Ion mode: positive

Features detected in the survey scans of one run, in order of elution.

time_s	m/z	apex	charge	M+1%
9	145.933	1.8e1	-	-
10	158.002	1.9e1	-	-
11	186.952	2.7e1	-	-
15	117.942	2.4e1	-	-
15	142.965	1.8e1	-	-
16	130.971	5.2e1	-	-
16	143.961	2.5e1	-	-
24	158.961	8.3e1	-	-
24	114.976	1.8e1	1	17
25	145.930	2.6e1	-	-
26	158.003	2.8e1	-	-
26	112.965	1.6e1	-	-
28	143.963	2.5e1	-	-
29	135.948	1.6e1	-	-
31	186.953	2.2e1	-	-
32	145.937	3.4e1	-	-
33	158.004	1.5e1	-	-
37	158.964	7.9e1	-	-
37	128.956	3.7e1	-	-
37	102.017	1.5e1	-	-
38	117.939	2.0e1	-	-
40	139.969	1.5e1	-	-
41	146.167	5.7e1	-	-
42	525.874	7.3e1	-	-
42	327.881	6.2e1	-	-
42	885.731	2.0e1	-	-
42	942.229	1.7e1	-	-
43	215.912	9.0e1	-	-
43	526.864	8.8e1	-	-
43	555.819	8.8e1	-	-
43	269.942	8.3e1	-	-
43	450.874	7.7e1	-	-
43	481.826	7.6e1	-	-
43	611.839	7.2e1	-	-
43	614.825	7.0e1	-	-
43	785.759	5.6e1	-	-
43	226.987	5.4e1	-	-
43	497.880	4.8e1	-	-
43	870.756	4.7e1	-	-
43	271.933	4.5e1	-	-
